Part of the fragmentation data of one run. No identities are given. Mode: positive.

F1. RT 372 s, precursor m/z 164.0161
135.0775 | 7
116.0423 | 30
108.0605 | 23
105.0659 | 100
95.0534 | 38
94.0462 | 26

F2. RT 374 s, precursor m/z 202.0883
200.0950 | 75
170.0181 | 43
141.0406 | 24
131.0556 | 44
130.0583 | 47
129.1553 | 6
129.0363 | 47
128.0786 | 47
127.0484 | 33
121.0767 | 45
119.0816 | 57
117.0587 | 52
112.0911 | 48
110.9951 | 20
107.0724 | 19
104.0458 | 53
103.0511 | 100
102.0400 | 48
99.0908 | 80
97.0465 | 37
96.0350 | 33
93.0551 | 43
92.0469 | 16
90.0321 | 54

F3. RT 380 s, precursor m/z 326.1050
326.1090 | 100
324.1680 | 27
309.0854 | 14
308.1400 | 5
307.1475 | 5
296.1084 | 4
293.1483 | 5
291.1197 | 5
283.0973 | 15
282.0882 | 13
281.0972 | 9
279.1169 | 4
270.1023 | 4
266.1272 | 6
264.1315 | 5
244.0768 | 4
190.9504 | 5
144.0412 | 9
136.0553 | 5
130.0611 | 13
129.0569 | 7
123.0776 | 5
121.0644 | 18
120.0428 | 5
118.0636 | 13
104.0463 | 5
103.0472 | 12
100.0715 | 13

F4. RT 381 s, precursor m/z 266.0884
264.1198 | 78
168.0850 | 13
138.0511 | 10
137.0797 | 11
133.0656 | 17
130.0717 | 29
128.0759 | 10
127.0330 | 12
123.0897 | 10
123.0063 | 12
122.0644 | 19
121.0620 | 67
118.0584 | 13
117.1101 | 8
117.0374 | 11
115.0463 | 11
113.0697 | 9
112.0389 | 11
111.0870 | 11
110.0828 | 14
107.0583 | 14
106.0569 | 12
105.0451 | 15
103.0501 | 100
102.0434 | 15
97.0357 | 9
94.0546 | 16
93.0513 | 15

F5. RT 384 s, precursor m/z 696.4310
455.2739 | 5
454.2730 | 37
453.2711 | 100
227.1475 | 22
181.1357 | 13
153.1387 | 9

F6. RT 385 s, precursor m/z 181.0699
126.0429 | 4
122.0693 | 5
121.0625 | 100
103.0531 | 42
102.0446 | 6
93.0648 | 11
91.0490 | 20

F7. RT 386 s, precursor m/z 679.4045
662.2582 | 8
607.4066 | 5
507.2698 | 8
495.2061 | 7
462.1055 | 6
455.2759 | 8
455.1170 | 18
454.2741 | 37
453.2685 | 100
452.1357 | 6
451.1310 | 17
434.1342 | 7
416.2086 | 6
353.1548 | 6
325.1284 | 6
322.0796 | 6
318.1256 | 6
316.0188 | 6
310.1297 | 5
308.9877 | 6
283.1017 | 5
268.1723 | 8
244.1080 | 7
227.1397 | 27
158.0540 | 6
153.1376 | 17
102.0909 | 6
100.0665 | 6

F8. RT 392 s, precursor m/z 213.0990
198.9700 | 8
197.0644 | 7
182.0864 | 8
181.0760 | 11
168.0780 | 9
167.0779 | 11
156.0972 | 11
154.0593 | 14
151.0740 | 8
140.0458 | 30
129.0616 | 9
125.0110 | 8
124.1133 | 8
117.0904 | 8
116.0499 | 23
115.0508 | 100
114.0910 | 7
113.0399 | 8
108.0443 | 7
103.0507 | 25
101.0860 | 7
99.0608 | 8
99.0234 | 8
98.0507 | 18
97.0701 | 20
96.9923 | 8
95.0566 | 41
87.0187 | 8

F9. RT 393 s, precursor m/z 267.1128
251.1208 | 35
249.0957 | 47
181.0751 | 32
160.0732 | 39
158.0561 | 33
154.0535 | 41
146.0946 | 50
133.0813 | 27
130.0673 | 100
129.1600 | 31
128.0510 | 33
126.0416 | 32
121.0079 | 91
119.0095 | 28
118.0287 | 33
116.0412 | 31
114.0528 | 69
113.0289 | 29
110.0884 | 31
109.0403 | 33
108.0475 | 52
107.0492 | 56
105.0641 | 37
104.0559 | 35
103.0630 | 28
95.0193 | 53
93.0619 | 45
92.0457 | 31

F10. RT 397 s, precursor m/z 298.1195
298.1231 | 26
296.1264 | 14
283.1064 | 100
281.1356 | 6
280.1204 | 9
271.1346 | 4
270.1226 | 4
255.1228 | 4
169.0812 | 4
154.0635 | 4
146.0610 | 5
132.0447 | 6
130.0622 | 6
128.0523 | 5
108.0414 | 4
107.0504 | 5
95.0590 | 4

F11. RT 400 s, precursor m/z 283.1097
268.1159 | 18
267.1119 | 100
266.1260 | 12
249.1032 | 12
182.0868 | 15

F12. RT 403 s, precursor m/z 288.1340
286.1566 | 6
269.1041 | 13
131.0686 | 13
130.0645 | 100
104.0493 | 4
103.0518 | 17

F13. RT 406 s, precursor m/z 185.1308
157.1206 | 6
141.0330 | 8
140.1241 | 9
140.0605 | 7
138.0980 | 11
130.0429 | 10
127.0471 | 14
126.0482 | 10
125.0899 | 11
124.0744 | 14
123.0425 | 6
122.0825 | 8
117.0524 | 18
116.9603 | 7
115.0932 | 28
114.0891 | 54
113.0474 | 12
112.1154 | 100
111.0455 | 11
110.0974 | 9
109.0788 | 22
105.0679 | 21
103.0467 | 22
99.0429 | 9
98.0309 | 9
95.0559 | 6
93.0381 | 4
91.0434 | 18

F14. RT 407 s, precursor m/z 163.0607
121.0727 | 31
120.0510 | 30
109.0207 | 33
107.0611 | 33
106.8629 | 15
105.0700 | 100
95.0299 | 23
89.1234 | 7

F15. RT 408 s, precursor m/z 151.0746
138.0640 | 18
136.0467 | 18
123.0877 | 41
118.0376 | 16
107.0473 | 13
92.9454 | 5
91.0492 | 100

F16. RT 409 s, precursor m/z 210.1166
152.0810 | 10
151.0759 | 100
136.0503 | 6
120.0519 | 5
119.0477 | 80
108.0591 | 11
107.0489 | 20
95.0447 | 17
92.0528 | 9
91.0504 | 92

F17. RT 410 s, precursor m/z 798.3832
523.2476 | 4
522.2415 | 25
521.2368 | 37
262.1249 | 33
261.1240 | 100
120.0795 | 12

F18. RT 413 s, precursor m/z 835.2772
617.1836 | 41
616.1886 | 35
579.0836 | 33
578.1711 | 40
577.1456 | 100
576.1726 | 73
575.1393 | 94
570.1815 | 26
558.1815 | 26
505.3155 | 29
505.1640 | 26
482.2406 | 39
475.0612 | 35
461.1365 | 26
398.0535 | 29
376.1044 | 34
368.1006 | 26
356.0839 | 52
333.0804 | 26
319.0703 | 63
316.0914 | 39
315.0385 | 28
311.0347 | 33
301.1411 | 43
296.1120 | 31
283.1099 | 37
279.0613 | 56
256.9956 | 30

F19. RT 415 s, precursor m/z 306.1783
304.1257 | 70
291.0920 | 100
289.1381 | 64
288.1150 | 49
286.1017 | 79
268.1071 | 50
263.1449 | 47
262.1183 | 100
261.1276 | 71
260.1266 | 67
258.0834 | 72
226.0362 | 55
172.0325 | 39
168.0888 | 36
137.0719 | 48
130.0556 | 68
124.0681 | 41
120.0696 | 53
118.0512 | 51
117.0493 | 36
112.0679 | 39
108.0670 | 91
106.0679 | 47
103.0414 | 46
99.0681 | 46
96.0656 | 36
92.0511 | 47
91.0584 | 41

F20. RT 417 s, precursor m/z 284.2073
282.1215 | 10
268.1063 | 30
267.1103 | 100
266.1183 | 15
265.1062 | 16
264.0772 | 14
249.1107 | 8
182.0792 | 11
169.0783 | 10
151.0743 | 7
145.0466 | 7
140.0484 | 8
137.1143 | 10
134.0673 | 7
130.0612 | 10
129.1069 | 12
126.0862 | 29
122.0600 | 19
121.0804 | 10
113.1062 | 9
113.0296 | 12
112.0857 | 15
108.0432 | 17
106.0586 | 25
105.0600 | 8
96.0750 | 21
94.0575 | 21
91.0531 | 7

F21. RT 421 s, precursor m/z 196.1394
153.0472 | 6
136.1080 | 4
130.0666 | 6
124.1078 | 8
123.0705 | 8
122.0586 | 100
117.0714 | 7
115.0537 | 7
113.0586 | 5
109.0510 | 4
108.0586 | 8
107.0554 | 10
106.0771 | 5
103.0433 | 9
97.0353 | 9
95.0574 | 5
94.0601 | 78
93.0528 | 18
91.0494 | 9

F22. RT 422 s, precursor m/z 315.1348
284.1110 | 27
283.1057 | 100

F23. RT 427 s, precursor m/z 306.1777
306.1796 | 100
304.2146 | 5
291.0872 | 42
290.9440 | 3
290.1360 | 5
288.1286 | 5
286.1195 | 5
277.1167 | 5
273.0941 | 5
269.1222 | 5
264.1385 | 3
263.0947 | 4
254.1156 | 3
169.0740 | 5
157.1154 | 4
156.0451 | 4
148.0758 | 4
139.0795 | 4
132.0535 | 4
123.0824 | 4
122.0937 | 3
120.0527 | 16
118.0381 | 19
116.0366 | 4
107.0433 | 5
103.0460 | 5
95.1004 | 3
92.0390 | 4

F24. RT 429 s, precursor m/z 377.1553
377.1563 | 100
375.1368 | 2
346.1334 | 10
345.1300 | 50
216.0887 | 4

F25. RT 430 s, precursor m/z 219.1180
146.0950 | 6
128.0610 | 6
121.0840 | 14
120.0784 | 100
118.0616 | 9
117.0563 | 10
115.0564 | 5
113.0357 | 8
104.0537 | 13
103.0525 | 70
102.0439 | 6
91.0495 | 11

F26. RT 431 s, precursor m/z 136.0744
120.0341 | 12
92.0433 | 34
91.0495 | 100

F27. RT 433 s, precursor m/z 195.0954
167.0770 | 6
144.0514 | 8
141.0545 | 9
140.0596 | 6
136.0787 | 12
136.0207 | 8
135.0843 | 11
132.0551 | 7
125.0659 | 6
123.0866 | 9
122.0696 | 12
117.0493 | 12
116.0543 | 7
115.0504 | 100
113.0310 | 19
111.0361 | 8
110.0679 | 11
109.0664 | 17
107.0441 | 15
106.0406 | 6
104.0696 | 7
103.0519 | 29
99.0384 | 9
98.0622 | 7
95.0751 | 10
93.0485 | 16
92.0524 | 11
91.0504 | 11

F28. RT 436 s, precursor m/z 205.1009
203.0729 | 27
174.1065 | 31
161.0146 | 22
149.1041 | 21
147.0886 | 22
144.0491 | 41
143.0627 | 20
136.0822 | 23
134.0579 | 48
133.0694 | 35
131.1145 | 19
130.0729 | 17
122.0726 | 34
121.0659 | 100
120.1197 | 18
120.0335 | 15
118.0484 | 26
117.0496 | 73
116.0598 | 33
115.0769 | 24
108.0331 | 19
107.0635 | 21
106.0187 | 13
104.0503 | 82
103.0561 | 74
92.0304 | 19
91.0521 | 59
90.0412 | 27

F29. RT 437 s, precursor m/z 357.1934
355.1753 | 42
342.1550 | 22
341.2415 | 44
340.2466 | 19
340.1674 | 18
339.1605 | 31
331.1207 | 20
329.0645 | 19
323.0985 | 31
322.2614 | 35
315.1797 | 43
300.0808 | 19
298.1541 | 54
295.1953 | 20
283.1096 | 25
278.1205 | 17
267.1208 | 19
179.0725 | 16
136.0478 | 18
134.0560 | 20
131.0700 | 20
130.0662 | 100
115.0689 | 23
112.0716 | 23
105.0424 | 21
100.1142 | 21
98.0275 | 17
96.0398 | 26

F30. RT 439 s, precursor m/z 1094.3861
854.2768 | 17
853.2792 | 67
852.2773 | 100
836.2714 | 8
835.2668 | 22
834.2695 | 30
611.1752 | 9
610.1663 | 25
592.1577 | 23
576.1565 | 16
575.1494 | 13
574.1533 | 18
549.1606 | 13
531.1501 | 12
524.1110 | 10
484.1012 | 8
483.0934 | 27
472.0816 | 6
389.0645 | 11
366.0562 | 10
356.0744 | 6
355.0465 | 6
348.0329 | 8
333.0580 | 8
317.0513 | 9
316.0539 | 15
315.0450 | 13
286.0350 | 7

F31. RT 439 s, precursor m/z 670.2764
668.2666 | 33
653.2704 | 18
640.7786 | 26
583.2126 | 19
432.1768 | 19
413.1614 | 51
412.1595 | 78
410.1534 | 45
408.0199 | 20
390.1525 | 20
388.1378 | 26
376.0906 | 17
366.2037 | 17
341.1094 | 20
335.1070 | 18
327.0510 | 24
318.0894 | 18
317.0724 | 50
316.0519 | 22
305.1581 | 23
287.0436 | 26
282.0707 | 20
281.1592 | 24
280.0922 | 100
278.0984 | 21
261.1246 | 51
254.2071 | 18
130.0693 | 19

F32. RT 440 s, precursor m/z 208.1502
206.0632 | 11
166.1507 | 18
153.0607 | 17
151.1107 | 11
150.1132 | 12
149.1073 | 79
137.1394 | 11
133.0768 | 100
132.0622 | 11
129.0909 | 13
128.0413 | 24
121.0698 | 55
120.0816 | 25
119.0869 | 19
118.0616 | 27
116.0157 | 12
115.0552 | 11
113.0847 | 16
107.0617 | 30
106.0593 | 33
105.0450 | 12
104.0476 | 23
103.0524 | 68
98.0017 | 10
97.0538 | 12
97.0114 | 14
96.0729 | 17
94.0592 | 34

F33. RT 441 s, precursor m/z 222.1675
164.1221 | 7
163.1225 | 63
147.0892 | 5
139.0862 | 4
133.0752 | 25
123.0866 | 13
122.0809 | 100
121.0744 | 66
116.0532 | 7
112.0777 | 5
108.0636 | 5
107.0597 | 15
106.0644 | 4
97.0702 | 5
96.0659 | 10
95.0585 | 6
94.0588 | 10
93.0518 | 5

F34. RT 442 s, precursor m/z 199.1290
197.1208 | 11
158.0844 | 18
157.0768 | 21
137.1052 | 8
131.0615 | 14
130.0623 | 41
126.0453 | 9
124.1183 | 9
123.1059 | 9
118.0637 | 46
117.9464 | 10
117.0599 | 44
115.0633 | 50
111.0451 | 26
110.0590 | 18
108.0658 | 15
107.0583 | 17
104.0503 | 100
103.0532 | 80
102.0382 | 11
100.1171 | 8
98.0480 | 10
97.0721 | 12
97.0413 | 10
95.0480 | 10
93.0458 | 14
91.0503 | 29
90.0441 | 9

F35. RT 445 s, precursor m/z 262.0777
121.0799 | 11
120.0793 | 100
114.0546 | 15
104.0559 | 7
103.0518 | 59
98.0444 | 7
91.0490 | 4

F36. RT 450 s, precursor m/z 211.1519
183.1611 | 6
155.1507 | 13
155.0706 | 4
154.0721 | 16
153.0624 | 12
138.1263 | 47
137.0716 | 7
127.0810 | 10
125.0648 | 5
115.0819 | 9
114.0905 | 100
113.0690 | 7
112.0238 | 11
110.0675 | 6
109.0843 | 11
108.0793 | 5
99.0856 | 9
98.0536 | 53
97.0549 | 9
96.0726 | 5
94.0600 | 5

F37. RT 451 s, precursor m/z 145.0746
126.0295 | 52
120.8898 | 6
120.0152 | 9
115.0324 | 24
113.0240 | 76
112.0175 | 100
98.0003 | 28

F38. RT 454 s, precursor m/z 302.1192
300.1342 | 9
284.1118 | 10
283.1077 | 33
282.1223 | 11
158.0600 | 16
145.0766 | 14
132.0409 | 5
131.0658 | 12
130.0641 | 100
128.0482 | 6
103.0540 | 7

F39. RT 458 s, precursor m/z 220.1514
136.0915 | 14
135.0914 | 100
125.0688 | 4
120.0655 | 8
115.0518 | 5
107.0603 | 34
98.0597 | 5

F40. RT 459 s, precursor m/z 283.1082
268.1100 | 9
267.1101 | 100
266.0984 | 6
265.0843 | 11
264.0829 | 9
263.0806 | 9
238.0976 | 4
167.0643 | 7
158.0520 | 6
149.0790 | 5
146.0776 | 5
141.0685 | 7
140.0508 | 13
134.0588 | 5
133.0671 | 6
132.0464 | 7
131.0679 | 5
130.0628 | 57
123.0711 | 11
120.0834 | 5
117.0573 | 6
113.1039 | 4
113.0387 | 9
109.0722 | 6
108.0550 | 5
107.0467 | 7
103.0479 | 9
102.0564 | 5

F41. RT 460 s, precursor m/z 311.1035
309.1187 | 94
295.1673 | 53
294.1173 | 65
293.1131 | 83
292.1199 | 71
283.1291 | 77
281.1847 | 36
270.0540 | 35
263.1081 | 35
242.0846 | 41
208.2647 | 37
181.0789 | 39
167.0652 | 35
158.0858 | 35
146.0957 | 40
135.0587 | 61
134.0586 | 100
132.0941 | 37
122.0663 | 67
121.0755 | 66
118.0552 | 81
116.0455 | 60
111.0535 | 40
108.0494 | 89
105.0513 | 38
103.0469 | 48
102.0582 | 47
91.0461 | 58

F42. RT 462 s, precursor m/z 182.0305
182.0323 | 4
165.0076 | 5
164.0253 | 8
138.0145 | 8
137.0998 | 5
137.0172 | 6
136.0180 | 23
115.0583 | 11
112.0417 | 6
111.0337 | 4
110.0124 | 21
109.0940 | 11
109.0090 | 100
108.0035 | 22
107.0531 | 5
104.0479 | 6
99.0341 | 4
96.0740 | 5

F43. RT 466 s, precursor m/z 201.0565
173.0644 | 13
159.0873 | 8
145.0746 | 9
140.1196 | 10
132.0428 | 12
131.0477 | 10
130.0676 | 31
128.0462 | 13
120.0693 | 13
117.0636 | 82
116.0638 | 10
115.0519 | 100
114.1081 | 12
111.0851 | 14
108.0447 | 12
107.0626 | 8
105.0620 | 33
104.0422 | 10
103.0504 | 27
102.0427 | 11
101.0340 | 11
100.0743 | 11
97.0673 | 10
96.0333 | 12
93.0550 | 17
91.0504 | 9
89.0330 | 12
67.9325 | 9

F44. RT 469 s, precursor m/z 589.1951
587.2390 | 32
516.2321 | 37
494.2140 | 30
493.2047 | 100
476.2135 | 23
475.1842 | 17
440.1715 | 16
416.1604 | 24
397.0670 | 28
394.1772 | 23
382.0089 | 16
378.1027 | 19
377.0766 | 49
341.1575 | 21
332.1247 | 17
330.0965 | 16
326.1042 | 31
313.1470 | 17
312.1450 | 21
303.0749 | 16
302.0757 | 15
299.0498 | 15
297.0585 | 32
283.0744 | 34
279.0699 | 17
278.1481 | 19
265.0747 | 18
98.0523 | 18

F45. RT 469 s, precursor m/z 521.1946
519.2001 | 11
518.2330 | 10
516.2177 | 20
506.1959 | 7
502.1974 | 8
495.2009 | 9
494.2036 | 23
493.2130 | 88
390.0453 | 12
352.0958 | 30
350.1059 | 8
329.0784 | 100
328.0865 | 8
313.1172 | 13
312.1272 | 25
311.0761 | 67
310.0744 | 9
309.0789 | 7
308.1002 | 22
304.0810 | 8
290.0921 | 10
285.1309 | 8
281.0621 | 9
277.1375 | 8
274.1068 | 7
271.0479 | 22
267.0815 | 8
135.0648 | 8

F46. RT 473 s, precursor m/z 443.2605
301.1219 | 5
300.1174 | 18
299.1176 | 100
274.1476 | 6
271.0940 | 6
265.1316 | 5
139.1048 | 5
130.0604 | 5
123.0798 | 9
122.0703 | 14

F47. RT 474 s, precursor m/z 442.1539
442.1519 | 26
440.1772 | 7
300.1129 | 15
299.1169 | 100
265.1265 | 4
139.0964 | 7
123.0786 | 16
122.0700 | 17
114.0905 | 8
110.0688 | 5

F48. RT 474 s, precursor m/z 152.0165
152.0204 | 100
124.9993 | 61
123.0512 | 26
122.0341 | 22
109.1207 | 10
108.0430 | 4
106.9913 | 18
101.8800 | 18
98.0124 | 23
97.0735 | 14
97.0005 | 42
96.0623 | 19
91.0500 | 21
71.8853 | 16

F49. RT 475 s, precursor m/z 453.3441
453.3441 | 100
451.2086 | 6
438.2067 | 3
437.3626 | 3
437.1546 | 3
436.3365 | 9
435.3326 | 44
435.1525 | 6
408.1754 | 3
393.1484 | 3
322.2500 | 8
319.0547 | 3
310.0303 | 2
301.1198 | 3
300.1284 | 3
295.1701 | 3
289.0987 | 3
281.0943 | 9
280.1036 | 2
279.0800 | 15
278.1274 | 4
277.1403 | 6
276.1425 | 3
265.0923 | 3
130.0558 | 3
115.0891 | 6
114.0914 | 17
107.0491 | 3

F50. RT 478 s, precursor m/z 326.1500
326.1497 | 100
324.1584 | 4
313.0549 | 2
310.1296 | 2
309.1303 | 12
308.1347 | 7
307.1237 | 3
306.1703 | 2
280.1173 | 2
267.1268 | 7
266.1310 | 27
263.1030 | 3
250.1106 | 3
249.0969 | 5
161.0850 | 2
152.0624 | 8
147.0523 | 2
140.0703 | 2
140.0135 | 2
135.0680 | 4
134.0616 | 16
131.0478 | 2
130.0658 | 10
124.0710 | 4
121.0413 | 2
120.0442 | 2
110.0737 | 2
106.0605 | 2

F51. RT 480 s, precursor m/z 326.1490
326.1481 | 100
324.1256 | 9
309.1370 | 9
308.1424 | 7
307.1170 | 6
306.1239 | 4
299.1123 | 3
292.0922 | 3
290.1602 | 3
284.1293 | 4
283.1102 | 4
268.1292 | 3
267.1208 | 14
266.1304 | 35
263.1217 | 6
249.0967 | 7
152.0172 | 5
147.0533 | 4
134.0653 | 14
132.0626 | 3
130.0611 | 3
124.0721 | 5
123.0885 | 4
121.0465 | 3
120.0468 | 19
106.0634 | 4
95.0163 | 3
94.0614 | 3

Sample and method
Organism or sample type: Bacteria (unidentified marine isolate)
Instrument: micrOTOF-Q II
Sample: extract: ethyl acetate; medium: A1 liquid medium; method: C18 reverse phase, ESI positive, micrOTOF-Q II; insecticidal activity class: C; material: bacterial culture extract
Title: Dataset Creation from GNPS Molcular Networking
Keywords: Marine, Bacteria
